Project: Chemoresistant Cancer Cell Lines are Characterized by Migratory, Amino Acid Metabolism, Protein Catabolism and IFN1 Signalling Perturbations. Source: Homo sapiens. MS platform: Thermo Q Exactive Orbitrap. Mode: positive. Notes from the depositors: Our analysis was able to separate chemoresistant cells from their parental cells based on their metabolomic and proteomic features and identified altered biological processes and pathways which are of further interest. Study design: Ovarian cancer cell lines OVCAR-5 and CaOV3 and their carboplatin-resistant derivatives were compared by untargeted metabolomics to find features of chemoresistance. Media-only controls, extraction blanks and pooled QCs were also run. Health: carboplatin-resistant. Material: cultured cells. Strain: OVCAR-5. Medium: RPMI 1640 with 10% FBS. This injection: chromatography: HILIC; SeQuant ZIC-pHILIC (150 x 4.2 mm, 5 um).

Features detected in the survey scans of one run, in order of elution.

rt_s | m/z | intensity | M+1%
11 | 145.0017 | 3.0e6 | -
11 | 147.0003 | 1.4e6 | -
11 | 498.4008 | 5.4e5 | -
13 | 145.0306 | 1.2e6 | -
13 | 331.8135 | 7.8e5 | -
13 | 209.1650 | 6.6e5 | -
14 | 233.9390 | 7.5e5 | -
15 | 147.0033 | 9.3e5 | -
16 | 144.9640 | 2.2e6 | -
17 | 144.9590 | 2.0e6 | -
17 | 235.9516 | 5.6e5 | -
19 | 331.7242 | 5.8e5 | -
20 | 144.9634 | 1.8e6 | -
21 | 146.9642 | 6.7e5 | -
22 | 279.1591 | 6.5e5 | -
22 | 702.4963 | 6.1e5 | -
22 | 215.0354 | 5.8e5 | -
23 | 144.9342 | 1.1e6 | -
25 | 145.0075 | 8.0e5 | -
25 | 421.0551 | 5.4e5 | -
26 | 146.9960 | 1.2e6 | -
27 | 144.9273 | 6.8e5 | -
27 | 146.9606 | 8.4e5 | -
27 | 144.1033 | 5.5e5 | -
29 | 335.8094 | 6.3e5 | -
30 | 145.0308 | 1.0e6 | -
31 | 235.9220 | 1.1e6 | -
31 | 233.9389 | 9.0e5 | -
31 | 233.9239 | 8.1e5 | -
31 | 388.2533 | 6.4e5 | -
31 | 249.1846 | 5.8e5 | -
32 | 326.8232 | 6.2e5 | -
32 | 329.8445 | 5.4e5 | -
34 | 146.9643 | 8.3e5 | -
36 | 144.9664 | 1.8e6 | -
36 | 147.0287 | 6.7e5 | -
37 | 145.0075 | 9.1e5 | -
38 | 146.9997 | 1.2e6 | -
39 | 144.9634 | 1.5e6 | -
41 | 682.5189 | 5.8e5 | -
46 | 144.9359 | 1.4e6 | -
48 | 146.9996 | 1.2e6 | -
48 | 146.9354 | 5.6e5 | -
49 | 144.9650 | 1.8e6 | -
51 | 329.8455 | 5.8e5 | -
53 | 422.7438 | 5.9e5 | -
54 | 145.0057 | 2.1e6 | -
54 | 147.0032 | 8.0e5 | -
55 | 195.1228 | 7.5e5 | -
58 | 144.9600 | 2.5e6 | -
58 | 144.9664 | 2.4e6 | -
58 | 146.9997 | 1.8e6 | -
58 | 146.9633 | 1.0e6 | -
58 | 233.9534 | 6.9e5 | -
58 | 224.9142 | 5.4e5 | -
62 | 144.1027 | 6.3e5 | -
62 | 145.8695 | 6.1e5 | -
64 | 419.0562 | 6.0e5 | -
65 | 256.0588 | 6.0e5 | -
68 | 168.9459 | 5.8e5 | -
70 | 235.9219 | 1.2e6 | -
70 | 599.4017 | 7.9e5 | -
70 | 233.9337 | 6.6e5 | -
70 | 227.1874 | 6.0e5 | -
71 | 147.0037 | 1.1e6 | -
72 | 233.9240 | 8.1e5 | -
72 | 194.1176 | 6.5e5 | -
75 | 507.7097 | 5.4e5 | -
76 | 475.3257 | 2.1e6 | -
76 | 422.7443 | 5.8e5 | -
78 | 145.0245 | 8.6e5 | -
78 | 702.4963 | 6.5e5 | -
79 | 151.0966 | 7.6e5 | -
79 | 498.4008 | 6.5e5 | -
79 | 215.0353 | 5.6e5 | -
80 | 144.9631 | 2.6e6 | -
81 | 146.9600 | 1.0e6 | -
81 | 461.6839 | 7.2e5 | -
83 | 145.0082 | 8.1e5 | -
83 | 329.8449 | 5.5e5 | -
83 | 145.8691 | 5.5e5 | -
87 | 147.0004 | 1.6e6 | -
87 | 147.0287 | 6.9e5 | -
91 | 233.9389 | 8.5e5 | -
91 | 279.1589 | 5.8e5 | -
93 | 144.9590 | 2.2e6 | -
93 | 146.9568 | 8.6e5 | -
93 | 144.9274 | 6.7e5 | -
93 | 168.0686 | 5.6e5 | -
94 | 235.9377 | 7.5e5 | -
94 | 419.0563 | 5.9e5 | -
98 | 145.0305 | 1.2e6 | -
99 | 145.0051 | 1.8e6 | -
99 | 150.1124 | 8.6e5 | -
99 | 147.0261 | 7.3e5 | -
99 | 249.1847 | 6.1e5 | -
100 | 335.8091 | 5.6e5 | -
101 | 333.8112 | 8.2e5 | -
103 | 331.8129 | 6.4e5 | -
103 | 351.7517 | 5.5e5 | -
104 | 145.0009 | 3.1e6 | -
104 | 146.9993 | 1.3e6 | -
108 | 326.8232 | 6.0e5 | -
108 | 146.9635 | 5.9e5 | -
109 | 419.7728 | 8.8e5 | -
109 | 146.9354 | 5.8e5 | -
111 | 233.9390 | 8.8e5 | -
113 | 147.0292 | 6.1e5 | -
113 | 256.0589 | 5.7e5 | -
120 | 144.9975 | 3.3e6 | -
121 | 212.1056 | 6.3e5 | -
122 | 145.0046 | 2.6e6 | -
124 | 145.0250 | 9.0e5 | -
124 | 226.9126 | 5.3e5 | -
125 | 233.9241 | 6.7e5 | -
125 | 336.1804 | 5.7e5 | -
126 | 419.0564 | 6.5e5 | -
126 | 232.1905 | 5.5e5 | -
128 | 463.6820 | 6.7e5 | -
130 | 144.9348 | 1.7e6 | -
130 | 151.0967 | 5.9e5 | -
131 | 146.9898 | 3.2e6 | -
131 | 112.0869 | 1.8e6 | -
131 | 146.9332 | 7.3e5 | -
131 | 256.0588 | 6.8e5 | -
131 | 326.8231 | 5.9e5 | -
131 | 209.1647 | 5.9e5 | -
131 | 212.0845 | 5.7e5 | -
132 | 599.4017 | 7.2e5 | -
133 | 145.0014 | 2.1e6 | -
133 | 147.0013 | 1.1e6 | -
133 | 324.8058 | 6.1e5 | -
133 | 224.1279 | 5.3e5 | -
134 | 144.9624 | 2.6e6 | -
140 | 501.7162 | 5.9e5 | -
141 | 233.9239 | 9.2e5 | -
141 | 193.0946 | 6.4e5 | -
142 | 192.1385 | 7.4e5 | -
142 | 250.0509 | 5.5e5 | -
144 | 144.9624 | 3.0e6 | -
145 | 145.0052 | 2.3e6 | -
145 | 684.5723 | 7.2e5 | -
145 | 147.0292 | 5.8e5 | -
146 | 256.0591 | 6.1e5 | -
147 | 331.2534 | 7.7e5 | -
150 | 147.0000 | 1.0e6 | -
150 | 145.8683 | 7.0e5 | -
150 | 146.9356 | 6.5e5 | -
151 | 144.9275 | 5.7e5 | -
151 | 146.9602 | 1.2e6 | -
153 | 227.1874 | 6.0e5 | -
155 | 233.9393 | 8.9e5 | -
155 | 376.7473 | 5.5e5 | -
156 | 141.1135 | 1.7e6 | -
159 | 146.9923 | 2.0e6 | -
160 | 351.7518 | 6.2e5 | -
161 | 151.0966 | 6.6e5 | -
166 | 145.0101 | 6.0e5 | -
166 | 212.1056 | 5.8e5 | -
168 | 508.7062 | 1.0e6 | -
168 | 702.4972 | 6.9e5 | -
168 | 329.8448 | 6.7e5 | -
168 | 171.1488 | 5.4e5 | -
169 | 144.9622 | 2.5e6 | -
169 | 146.9613 | 1.1e6 | -
169 | 229.1812 | 6.8e5 | -
169 | 682.5192 | 6.1e5 | -
169 | 224.1279 | 5.8e5 | -
171 | 147.0035 | 9.9e5 | -
171 | 147.0287 | 5.8e5 | -
172 | 144.9274 | 6.1e5 | -
172 | 145.0298 | 1.2e6 | -
173 | 145.0271 | 1.6e6 | -
173 | 242.7921 | 8.7e5 | -
173 | 250.1184 | 5.8e5 | -
174 | 144.9385 | 1.3e6 | -
174 | 146.9962 | 1.1e6 | -
174 | 233.9240 | 9.0e5 | -
175 | 250.0507 | 5.8e5 | -
177 | 144.9664 | 2.0e6 | -
177 | 324.8057 | 6.9e5 | -
177 | 507.7098 | 5.6e5 | -
177 | 142.0859 | 5.6e5 | -
177 | 130.1590 | 5.3e5 | -
178 | 106.0863 | 6.0e5 | -
179 | 239.1387 | 6.6e5 | -
180 | 213.0989 | 2.6e6 | -
180 | 214.0908 | 1.8e6 | -
180 | 884.5427 | 1.4e6 | 72
180 | 215.0353 | 1.1e6 | -
180 | 836.5393 | 6.4e5 | -
181 | 838.5579 | 2.6e6 | 63
181 | 793.5745 | 9.4e5 | -
181 | 812.5406 | 6.7e5 | -
182 | 144.9622 | 1.9e6 | -
182 | 145.0048 | 1.6e6 | -
182 | 475.2968 | 1.6e6 | -
182 | 766.5575 | 1.5e6 | 55
182 | 339.2893 | 6.9e5 | -
182 | 762.5247 | 1.4e6 | 46
182 | 570.4730 | 1.1e6 | -
182 | 588.4842 | 9.7e5 | -
182 | 902.5739 | 6.6e5 | -
182 | 340.2811 | 5.4e5 | -
183 | 766.4007 | 2.3e6 | 31
183 | 790.5568 | 2.0e6 | 54
183 | 788.5432 | 1.8e6 | 58
183 | 852.5565 | 1.2e6 | -
183 | 764.5387 | 9.0e5 | 78
183 | 771.5069 | 5.5e5 | -
184 | 880.5894 | 3.2e6 | 62
184 | 904.5868 | 1.2e6 | 45
185 | 708.5115 | 3.2e6 | 48
185 | 801.5508 | 2.9e6 | 56
185 | 990.6647 | 1.7e6 | -
185 | 369.3513 | 9.2e5 | -
185 | 1006.6587 | 8.3e5 | -
185 | 132.7580 | 7.6e5 | -
185 | 760.5115 | 7.0e5 | -
185 | 854.5711 | 6.4e5 | -
185 | 950.6340 | 6.1e5 | -
186 | 674.4610 | 2.9e6 | 45
186 | 436.3422 | 2.1e6 | -
186 | 1210.8132 | 1.8e6 | 91
186 | 480.4049 | 1.1e6 | -
186 | 401.3253 | 9.4e5 | -
186 | 504.3598 | 7.3e5 | -
186 | 566.3024 | 7.1e5 | -
186 | 132.8692 | 5.5e5 | -
187 | 618.3122 | 3.5e6 | 44
187 | 586.4386 | 3.3e6 | 46
187 | 1070.7562 | 3.1e6 | 83
187 | 638.5707 | 1.3e6 | -
187 | 932.2701 | 1.1e6 | -
187 | 610.1838 | 8.7e5 | -
187 | 548.3874 | 8.6e5 | -
187 | 603.4660 | 8.2e5 | -
187 | 170.1182 | 5.8e5 | -
188 | 712.3801 | 3.1e6 | 23
188 | 530.4788 | 2.4e6 | -
188 | 930.2695 | 2.0e6 | -
188 | 612.5551 | 1.7e6 | -
188 | 928.2702 | 1.4e6 | -
188 | 150.0267 | 1.2e6 | -
188 | 770.6687 | 1.1e6 | -
188 | 1019.2003 | 9.2e5 | -
188 | 991.6668 | 8.4e5 | -
188 | 495.4405 | 6.8e5 | -
189 | 419.3151 | 2.4e6 | -
189 | 429.3723 | 1.7e6 | -
189 | 610.5392 | 1.4e6 | -
189 | 798.5833 | 1.1e6 | -
189 | 502.4467 | 1.1e6 | -
189 | 352.2925 | 1.0e6 | -
189 | 660.5775 | 9.8e5 | -
189 | 460.2938 | 7.5e5 | -
189 | 87.5106 | 5.4e5 | -
190 | 683.4884 | 2.7e6 | -
190 | 418.3526 | 2.6e6 | -
190 | 551.5043 | 1.8e6 | -
190 | 536.1656 | 1.3e6 | 43
190 | 584.5241 | 9.6e5 | -
190 | 190.0501 | 9.1e5 | -
191 | 724.5270 | 1.4e6 | -
191 | 379.2377 | 9.0e5 | -
191 | 235.9256 | 7.3e5 | -
191 | 558.5087 | 3.0e6 | 39
191 | 502.3163 | 2.2e6 | 43
191 | 748.5276 | 1.2e6 | -
191 | 800.5797 | 7.5e5 | -
191 | 92.0583 | 6.4e5 | -
191 | 523.4724 | 6.4e5 | -
192 | 806.5660 | 2.9e6 | 65
192 | 366.3727 | 2.8e6 | -
192 | 87.3996 | 2.2e6 | -
192 | 404.3740 | 1.2e6 | -
192 | 198.1854 | 9.6e5 | -
192 | 208.1696 | 7.7e5 | -
192 | 113.1326 | 5.9e5 | -
193 | 780.5507 | 2.0e6 | 48
193 | 812.6123 | 1.8e6 | -
193 | 740.6149 | 1.6e6 | -
193 | 826.5921 | 1.1e6 | -
193 | 301.2161 | 1.0e6 | -
193 | 322.8276 | 8.2e5 | -
193 | 284.1890 | 8.1e5 | -
193 | 709.4350 | 7.5e5 | -
193 | 145.0030 | 6.0e5 | -
194 | 584.3976 | 3.4e6 | 27
194 | 244.1907 | 3.3e6 | -
194 | 832.5831 | 2.4e6 | 58
194 | 773.5851 | 2.1e6 | -
194 | 620.4363 | 2.1e6 | 54
194 | 334.3105 | 2.0e6 | -
194 | 644.4936 | 1.9e6 | -
194 | 556.4417 | 1.8e6 | -
194 | 843.3367 | 1.5e6 | -
194 | 600.4681 | 1.4e6 | -
194 | 688.5210 | 1.4e6 | -
194 | 304.2481 | 9.6e5 | -
194 | 173.1325 | 9.4e5 | -
194 | 324.8256 | 8.3e5 | -
194 | 463.3789 | 8.0e5 | -
194 | 87.1758 | 7.6e5 | -
194 | 408.3106 | 6.8e5 | -
195 | 696.6485 | 3.0e6 | -
195 | 783.5711 | 2.9e6 | -
195 | 374.3262 | 2.8e6 | -
195 | 576.4102 | 2.4e6 | -
195 | 834.5949 | 2.2e6 | -
195 | 796.6172 | 2.1e6 | -
195 | 488.3586 | 1.9e6 | -
195 | 209.1538 | 1.7e6 | -
195 | 87.5113 | 1.4e6 | -
195 | 744.5434 | 1.4e6 | -
195 | 769.5941 | 1.4e6 | -
195 | 793.5916 | 1.4e6 | -
195 | 420.2593 | 1.3e6 | -
195 | 321.3159 | 1.1e6 | -
195 | 824.5782 | 8.8e5 | -
195 | 931.2728 | 8.7e5 | -
195 | 327.2319 | 8.1e5 | -
196 | 676.6789 | 3.0e6 | 32
196 | 678.5025 | 2.1e6 | -
196 | 746.5581 | 1.9e6 | -
196 | 345.1848 | 1.6e6 | -
196 | 754.5331 | 1.2e6 | -
196 | 567.3716 | 1.1e6 | -
197 | 87.3999 | 3.1e6 | -
197 | 776.5768 | 3.0e6 | 42
197 | 299.2578 | 2.6e6 | -
197 | 316.2845 | 2.1e6 | -
197 | 795.6068 | 1.8e6 | -
197 | 330.2463 | 1.7e6 | -
197 | 811.6018 | 1.7e6 | -
197 | 820.6139 | 1.6e6 | -
197 | 716.5572 | 1.3e6 | -
197 | 303.2895 | 1.2e6 | -
197 | 668.6182 | 1.1e6 | -
197 | 579.5343 | 9.4e5 | -
197 | 616.5777 | 9.4e5 | -
197 | 589.6459 | 8.5e5 | -
197 | 419.3539 | 7.6e5 | -
198 | 532.3854 | 2.5e6 | 44
198 | 697.6524 | 1.7e6 | -
198 | 712.5835 | 1.7e6 | -
198 | 357.2999 | 1.6e6 | -
198 | 766.5727 | 1.5e6 | -
198 | 814.6284 | 1.5e6 | -
198 | 771.6081 | 1.3e6 | -
198 | 813.6154 | 1.2e6 | -
198 | 692.5568 | 1.2e6 | -
198 | 316.2304 | 1.0e6 | -
199 | 768.5966 | 3.0e6 | -
199 | 690.5421 | 2.1e6 | -
199 | 424.3625 | 1.5e6 | -
199 | 797.6227 | 1.1e6 | -
199 | 355.3423 | 9.0e5 | -
199 | 302.2152 | 7.8e5 | -
199 | 339.2897 | 7.1e5 | -
200 | 757.5547 | 1.9e6 | -
200 | 378.3484 | 1.7e6 | -
200 | 835.5997 | 1.3e6 | -
200 | 342.3082 | 1.3e6 | -
201 | 373.2946 | 2.9e6 | -
201 | 615.5744 | 2.7e6 | -
201 | 792.5869 | 2.4e6 | -
201 | 408.3682 | 2.1e6 | -
201 | 400.3055 | 1.5e6 | -
201 | 774.5954 | 1.5e6 | -
201 | 836.6114 | 1.5e6 | -
201 | 288.1993 | 7.2e5 | -
201 | 768.5290 | 3.2e6 | -
201 | 355.2843 | 2.4e6 | -
201 | 770.6037 | 2.3e6 | -
201 | 87.5111 | 1.4e6 | -
201 | 306.3002 | 1.3e6 | -
201 | 577.4143 | 8.4e5 | -
202 | 468.3897 | 1.7e6 | -
202 | 444.3320 | 1.7e6 | -
202 | 512.4160 | 1.7e6 | -
202 | 380.3368 | 1.4e6 | -
202 | 311.3139 | 1.4e6 | -
202 | 320.3160 | 1.3e6 | -
202 | 370.3295 | 1.2e6 | -
203 | 87.4000 | 2.9e6 | -
203 | 352.3212 | 1.6e6 | -
203 | 679.5696 | 1.3e6 | -
203 | 508.7069 | 7.1e5 | -
203 | 92.0582 | 6.3e5 | -
203 | 336.3103 | 5.9e5 | -
204 | 772.5834 | 3.4e6 | -
204 | 271.2267 | 1.7e6 | -
204 | 144.9937 | 1.6e6 | -
204 | 167.0340 | 1.0e6 | -
204 | 380.2795 | 9.2e5 | -
204 | 292.2845 | 8.2e5 | -
204 | 281.2475 | 7.4e5 | -
205 | 315.1742 | 2.8e6 | -
205 | 410.2955 | 1.9e6 | -
